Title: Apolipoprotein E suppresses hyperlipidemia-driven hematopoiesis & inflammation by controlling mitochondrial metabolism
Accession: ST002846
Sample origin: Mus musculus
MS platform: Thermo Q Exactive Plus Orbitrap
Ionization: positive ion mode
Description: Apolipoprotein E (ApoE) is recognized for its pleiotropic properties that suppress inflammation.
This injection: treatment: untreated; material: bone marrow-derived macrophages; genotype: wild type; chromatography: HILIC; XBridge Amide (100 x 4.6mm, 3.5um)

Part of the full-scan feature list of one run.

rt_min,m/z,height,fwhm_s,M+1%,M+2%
3.50,367.1879,1.6e5,17,-,-
3.50,199.1078,1.4e5,15,-,-
3.50,245.0787,1.4e5,7,-,-
3.50,365.2289,1.4e5,8,-,-
3.50,248.1857,1.3e5,15,-,-
3.50,359.1465,1.1e5,12,-,-
3.50,219.1744,1.1e5,7,-,-
3.50,339.1776,1.0e5,15,-,-
3.50,113.0961,1.0e5,12,-,-
3.50,310.1313,1.0e5,10,-,-
3.50,385.2196,9.9e4,8,-,-
3.53,90.0550,1.1e6,60,-,-
3.53,175.1329,6.6e5,8,-,-
3.53,117.0910,5.9e5,8,-,-
3.53,214.1439,4.2e5,8,-,-
3.53,309.2375,3.6e5,7,-,-
3.53,62.7953,3.0e5,7,-,-
3.53,281.0897,2.7e5,18,-,-
3.53,235.1903,2.3e5,18,-,-
3.53,321.2633,2.1e5,17,-,-
3.53,272.1967,2.0e5,13,-,-
3.53,344.2792,2.0e5,12,-,-
3.53,387.1986,1.8e5,8,-,-
3.53,104.0706,1.8e5,32,-,-
3.53,186.0581,1.5e5,14,-,-
3.53,337.1774,1.2e5,7,-,-
3.56,590.2063,5.4e5,7,-,-
3.56,210.1487,4.3e5,12,-,-
3.56,196.1697,3.9e5,7,-,-
3.56,172.1331,3.7e5,10,-,-
3.56,351.1930,2.4e5,22,-,-
3.56,312.2381,2.2e5,8,-,-
3.56,289.1278,2.1e5,8,-,-
3.56,265.1162,1.6e5,15,-,-
3.56,339.1569,1.5e5,13,-,-
3.56,306.1910,1.3e5,18,-,-
3.56,382.2430,1.2e5,7,-,-
3.59,884.6154,9.2e5,7,54,-
3.59,882.5985,9.2e5,7,-,-
3.59,88.2868,7.6e5,8,-,-
3.59,886.6295,6.7e5,7,-,-
3.59,880.5825,4.8e5,8,-,-
3.59,850.6662,4.6e5,10,-,-
3.59,419.1698,3.5e5,15,-,-
3.59,436.1962,3.1e5,15,-,-
3.59,239.1756,2.2e5,10,-,-
3.59,353.1723,1.7e5,12,-,-
3.59,268.1759,1.7e5,8,-,-
3.61,862.6304,1.3e6,7,53,-
3.61,864.6462,1.2e6,8,60,-
3.61,88.3987,7.2e5,8,-,-
3.61,848.6491,5.5e5,8,-,-
3.61,806.6032,5.0e5,8,-,-
3.61,531.4884,3.5e5,7,-,-
3.61,517.4734,3.3e5,10,-,-
3.61,804.5874,3.2e5,8,-,-
3.61,92.9553,2.2e5,8,-,-
3.61,346.3313,1.7e5,16,-,-
3.61,200.1282,1.6e5,18,-,-
3.61,199.0391,1.2e5,17,-,-
3.64,89.8403,1.2e6,10,-,-
3.64,846.5377,1.1e6,8,51,-
3.64,824.6136,1.0e6,7,41,-
3.64,764.5575,9.8e5,10,45,-
3.64,85.1741,8.6e5,7,-,-
3.64,372.3471,8.5e5,8,-,-
3.64,85.5081,7.5e5,8,-,-
3.64,89.6180,7.1e5,7,-,-
3.64,330.2637,6.6e5,15,24,-
3.64,503.4577,5.8e5,8,-,-
3.64,223.1177,5.5e5,8,-,-
3.64,261.0737,5.3e5,7,-,-
3.64,305.0997,5.3e5,7,-,-
3.64,88.0647,4.8e5,7,-,-
3.64,92.7326,4.8e5,7,-,-
3.64,85.1726,4.0e5,8,-,-
3.64,821.5869,3.6e5,7,-,-
3.64,89.6165,3.5e5,8,-,-
3.64,92.7309,2.6e5,7,-,-
3.64,85.6209,2.5e5,7,-,-
3.64,245.0998,2.2e5,7,-,-
3.64,789.5600,1.9e5,8,-,-
3.64,93.1804,1.8e5,7,-,-
3.64,388.2692,1.7e5,20,-,-
3.64,202.1445,1.5e5,7,-,-
3.67,778.5726,1.3e6,10,44,-
3.67,776.5568,1.1e6,8,63,-
3.67,284.1705,1.1e6,8,-,-
3.67,275.1257,1.1e6,7,-,-
3.67,259.1517,9.1e5,10,-,-
3.67,774.5432,7.1e5,7,76,-
3.67,254.1963,6.4e5,10,-,-
3.67,90.1757,5.6e5,8,-,-
3.67,328.1967,3.9e5,7,-,-
3.67,89.7294,3.3e5,7,-,-
3.67,120.0557,2.8e5,33,-,-
3.67,84.5065,2.1e5,8,-,-
3.70,800.6139,9.2e5,8,51,-
3.70,87.0614,8.3e5,8,-,-
3.70,87.5107,6.9e5,8,-,-
